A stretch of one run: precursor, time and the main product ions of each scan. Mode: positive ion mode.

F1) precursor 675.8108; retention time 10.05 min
{"Mz": [674.207, 673.956, 447.294, 117.094, 461.292, 175.135, 389.252, 673.447, 432.272, 403.253, 505.336, 519.334, 490.314, 673.711], "RelativeIntensity": [100.0, 75.0, 50.5, 35.1, 32.9, 31.5, 30.7, 29.0, 28.7, 28.6, 27.8, 27.5, 25.9, 25.6]}

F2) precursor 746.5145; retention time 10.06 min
{"Mz": [175.136, 117.095, 157.125, 233.178, 743.504, 743.751, 87.049, 108.090, 743.997, 115.078, 389.252, 692.459, 133.088, 505.336], "RelativeIntensity": [100.0, 90.8, 68.4, 65.1, 64.2, 62.0, 58.5, 56.4, 56.4, 53.1, 43.2, 41.1, 40.4, 39.1]}

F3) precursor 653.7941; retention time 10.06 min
{"Mz": [117.095, 447.294, 157.126, 175.136, 563.373, 389.254, 115.079, 108.091, 449.273, 99.085, 652.190, 505.336, 651.943, 137.110], "RelativeIntensity": [100.0, 59.8, 55.5, 55.3, 49.5, 48.3, 48.1, 46.4, 40.5, 38.8, 37.6, 36.6, 34.3, 34.1]}

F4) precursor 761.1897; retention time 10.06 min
{"Mz": [467.310, 438.290, 496.331, 117.095, 525.353, 447.293, 409.271, 438.794, 175.137, 554.374, 505.335, 409.772, 467.814, 496.835], "RelativeIntensity": [100.0, 96.0, 78.6, 77.6, 75.4, 72.4, 72.3, 65.3, 59.4, 58.0, 54.3, 54.0, 53.6, 52.9]}

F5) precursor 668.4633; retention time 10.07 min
{"Mz": [447.295, 117.094, 389.254, 621.419, 505.336, 175.137, 439.282, 563.379, 468.302, 497.324, 410.261, 233.179, 157.124, 371.245], "RelativeIntensity": [100.0, 98.3, 94.2, 88.3, 85.6, 83.5, 73.4, 63.8, 56.4, 54.1, 52.5, 52.4, 50.9, 49.8]}

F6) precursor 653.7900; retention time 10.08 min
{"Mz": [447.293, 117.096, 175.135, 389.252, 108.090, 652.196, 563.376, 391.231, 505.336, 87.048, 449.273, 99.085, 157.125, 133.090], "RelativeIntensity": [100.0, 83.0, 76.8, 61.3, 59.4, 58.5, 53.4, 52.2, 51.1, 44.2, 42.7, 41.8, 41.7, 41.0]}

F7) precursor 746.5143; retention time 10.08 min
{"Mz": [117.094, 175.137, 115.079, 157.125, 743.498, 99.085, 233.176, 743.754, 505.334, 166.130, 563.370, 108.091, 737.499, 447.288], "RelativeIntensity": [100.0, 70.6, 65.5, 58.9, 56.1, 53.2, 53.2, 47.2, 44.5, 42.1, 40.9, 40.7, 40.6, 37.8]}

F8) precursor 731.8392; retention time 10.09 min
{"Mz": [682.791, 133.090, 677.448, 677.784, 678.122, 99.085, 175.136, 683.123, 490.313, 117.094, 115.079, 233.178, 679.456, 87.048], "RelativeIntensity": [100.0, 98.5, 95.9, 94.4, 88.3, 84.6, 82.9, 64.6, 64.3, 63.1, 58.3, 57.3, 56.6, 55.9]}

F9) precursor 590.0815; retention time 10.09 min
{"Mz": [587.549, 117.095, 447.297, 505.338, 389.250, 588.554, 108.091, 331.215, 175.135, 563.374, 87.049, 233.177, 99.084, 587.635], "RelativeIntensity": [100.0, 73.4, 65.4, 48.8, 47.5, 47.0, 35.7, 31.3, 30.2, 29.4, 28.4, 26.9, 25.2, 24.5]}

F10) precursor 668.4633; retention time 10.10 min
{"Mz": [447.295, 389.251, 117.095, 505.336, 621.420, 563.376, 175.136, 410.259, 468.304, 409.270, 313.201, 438.290, 439.278, 99.084], "RelativeIntensity": [100.0, 72.3, 65.8, 64.9, 57.6, 56.4, 53.0, 44.2, 43.2, 42.9, 41.5, 40.9, 40.3, 38.3]}

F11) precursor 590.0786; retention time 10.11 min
{"Mz": [587.555, 117.096, 447.297, 389.253, 87.049, 505.335, 588.554, 175.138, 563.373, 108.090, 157.127, 313.202, 409.267, 137.113], "RelativeIntensity": [100.0, 75.0, 56.3, 55.1, 52.2, 49.9, 46.2, 45.3, 41.2, 39.4, 35.2, 30.6, 28.6, 28.0]}

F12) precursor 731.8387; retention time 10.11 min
{"Mz": [117.095, 175.136, 447.290, 677.450, 233.177, 133.090, 108.090, 678.124, 505.326, 717.150, 115.078, 677.786, 389.245, 475.306], "RelativeIntensity": [100.0, 61.7, 54.9, 48.2, 46.5, 46.1, 45.0, 42.9, 40.9, 40.6, 39.5, 39.5, 39.3, 37.7]}

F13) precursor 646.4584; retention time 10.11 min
{"Mz": [447.293, 117.095, 389.252, 417.268, 409.271, 475.311, 505.336, 446.287, 504.330, 405.248, 175.136, 380.250, 438.293, 388.248], "RelativeIntensity": [100.0, 93.3, 89.1, 85.8, 80.4, 78.4, 73.3, 72.7, 72.5, 69.3, 58.8, 52.5, 50.7, 50.7]}

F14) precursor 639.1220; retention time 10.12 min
{"Mz": [447.295, 117.095, 635.674, 175.136, 505.337, 389.254, 108.091, 636.943, 157.126, 637.436, 405.251, 563.379, 635.921, 233.177], "RelativeIntensity": [100.0, 96.6, 86.3, 85.0, 77.7, 74.5, 72.1, 65.7, 64.3, 56.6, 54.3, 53.2, 52.3, 52.0]}

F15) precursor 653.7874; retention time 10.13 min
{"Mz": [447.295, 389.255, 117.095, 505.335, 652.195, 175.136, 651.943, 621.421, 563.380, 405.250, 115.079, 157.126, 446.288, 388.244], "RelativeIntensity": [100.0, 89.5, 81.7, 78.9, 69.9, 68.7, 66.5, 64.6, 60.4, 50.0, 47.5, 46.9, 45.6, 44.0]}

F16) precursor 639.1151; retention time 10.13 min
{"Mz": [117.095, 447.294, 175.136, 505.335, 389.253, 635.669, 621.415, 637.187, 157.126, 108.090, 233.175, 115.080, 637.438, 563.377], "RelativeIntensity": [100.0, 98.4, 85.4, 77.1, 64.3, 55.8, 54.7, 48.9, 48.4, 46.7, 46.7, 45.7, 44.1, 42.9]}

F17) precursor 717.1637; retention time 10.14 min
{"Mz": [117.095, 175.136, 133.090, 115.080, 99.085, 87.049, 157.126, 425.264, 447.295, 233.179, 695.458, 108.088, 439.278, 526.344], "RelativeIntensity": [100.0, 80.6, 61.8, 59.5, 50.8, 50.1, 48.1, 44.3, 41.1, 40.4, 40.0, 36.8, 34.4, 34.4]}

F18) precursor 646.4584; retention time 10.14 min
{"Mz": [447.295, 417.267, 117.095, 389.253, 475.311, 505.338, 388.245, 504.327, 405.250, 446.287, 409.271, 175.138, 438.289, 233.178], "RelativeIntensity": [100.0, 94.6, 91.7, 82.4, 74.1, 72.9, 69.7, 68.8, 68.3, 67.7, 65.2, 56.5, 52.0, 51.6]}

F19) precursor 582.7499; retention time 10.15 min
{"Mz": [447.295, 389.253, 380.250, 438.290, 409.270, 467.311, 117.095, 505.336, 313.199, 331.213, 467.816, 448.300, 175.137, 371.243], "RelativeIntensity": [100.0, 86.0, 78.3, 78.1, 75.8, 66.7, 56.2, 54.8, 40.4, 39.0, 34.7, 34.4, 33.5, 31.1]}

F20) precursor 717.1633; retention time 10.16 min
{"Mz": [117.094, 175.137, 87.048, 157.126, 389.250, 505.331, 133.090, 233.176, 715.473, 177.117, 115.079, 679.457, 702.477, 99.084], "RelativeIntensity": [100.0, 64.3, 61.7, 61.5, 59.2, 57.2, 52.7, 52.5, 49.8, 46.1, 42.2, 42.2, 42.0, 38.8]}

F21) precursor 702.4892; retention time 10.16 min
{"Mz": [175.137, 117.095, 115.080, 699.469, 157.126, 699.979, 447.295, 699.721, 133.090, 108.090, 361.222, 347.206, 593.390, 700.230], "RelativeIntensity": [100.0, 96.4, 82.0, 71.0, 67.8, 63.3, 57.0, 55.9, 54.7, 50.7, 49.2, 49.0, 48.0, 47.8]}

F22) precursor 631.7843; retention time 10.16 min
{"Mz": [447.295, 424.273, 389.252, 117.095, 175.135, 419.263, 395.252, 467.313, 477.304, 380.247, 453.295, 482.313, 438.291, 361.222], "RelativeIntensity": [100.0, 99.6, 98.1, 96.4, 86.6, 76.7, 69.6, 67.4, 64.6, 62.4, 61.0, 60.7, 56.5, 52.8]}

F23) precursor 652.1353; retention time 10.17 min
{"Mz": [648.765, 649.101, 648.433, 649.433, 117.095, 447.297, 505.335, 621.417, 389.250, 563.375, 175.135, 99.085, 417.269, 380.247], "RelativeIntensity": [100.0, 71.4, 40.4, 33.4, 27.3, 26.2, 22.2, 22.2, 21.1, 18.1, 17.8, 16.7, 16.6, 16.0]}

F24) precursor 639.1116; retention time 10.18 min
{"Mz": [447.294, 117.095, 621.418, 389.253, 505.336, 637.436, 636.937, 637.186, 635.668, 563.373, 477.307, 419.259, 424.275, 395.253], "RelativeIntensity": [100.0, 90.9, 77.6, 73.5, 71.1, 69.2, 60.6, 54.4, 50.8, 50.6, 45.9, 40.1, 39.7, 36.0]}

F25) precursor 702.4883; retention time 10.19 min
{"Mz": [117.095, 175.136, 699.974, 699.472, 699.720, 108.090, 389.250, 505.337, 447.293, 679.462, 99.084, 157.125, 700.464, 433.280], "RelativeIntensity": [100.0, 77.8, 73.1, 67.9, 67.0, 66.8, 63.6, 60.3, 58.7, 58.2, 54.8, 53.7, 44.9, 43.2]}

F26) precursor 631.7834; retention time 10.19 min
{"Mz": [453.295, 409.266, 447.292, 389.252, 424.275, 117.095, 511.336, 380.247, 419.264, 366.233, 482.315, 453.796, 438.291, 505.338], "RelativeIntensity": [100.0, 92.8, 90.4, 83.2, 81.1, 71.4, 71.0, 70.0, 68.8, 60.9, 59.5, 57.6, 53.8, 52.4]}

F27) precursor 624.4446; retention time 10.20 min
{"Mz": [622.030, 117.094, 447.295, 621.417, 175.136, 389.253, 505.335, 108.090, 157.125, 115.079, 563.381, 137.110, 540.007, 99.084], "RelativeIntensity": [100.0, 20.3, 15.7, 13.9, 13.7, 13.6, 12.0, 11.4, 11.1, 10.4, 9.4, 9.0, 8.9, 8.5]}

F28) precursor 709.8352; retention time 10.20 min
{"Mz": [117.095, 687.462, 687.799, 653.441, 447.295, 454.285, 483.307, 175.137, 425.264, 396.245, 707.467, 653.776, 133.089, 707.800], "RelativeIntensity": [100.0, 99.6, 97.8, 87.7, 86.7, 79.0, 73.6, 72.5, 69.8, 69.6, 64.1, 64.1, 56.2, 55.4]}

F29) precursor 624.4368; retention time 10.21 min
{"Mz": [622.029, 117.095, 621.418, 505.333, 389.252, 447.292, 175.135, 540.003, 108.090, 115.079, 87.048, 563.379, 157.126, 433.277], "RelativeIntensity": [100.0, 18.3, 17.7, 16.0, 15.5, 14.3, 14.1, 13.9, 12.0, 11.6, 10.9, 10.1, 8.5, 7.8]}

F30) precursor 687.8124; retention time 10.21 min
{"Mz": [685.212, 684.962, 685.456, 117.095, 175.135, 389.249, 684.719, 233.176, 157.125, 447.293, 685.713, 563.375, 115.080, 621.417], "RelativeIntensity": [100.0, 98.5, 94.4, 94.1, 72.1, 67.0, 60.4, 53.7, 53.4, 51.3, 47.8, 46.8, 46.2, 45.9]}

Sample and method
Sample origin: Mus musculus
Instrument: impact
Study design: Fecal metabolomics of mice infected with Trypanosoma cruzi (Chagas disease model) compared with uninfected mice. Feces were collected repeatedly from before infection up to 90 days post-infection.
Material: feces
Method: LC-MS C18 positive ESI, maXis Impact
Extract: 50% methanol
Infection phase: post
Latitude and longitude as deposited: 32.84 N, 117.26 W
Time: day 49 post-infection
Treatment: uninfected control
Health: healthy
Repository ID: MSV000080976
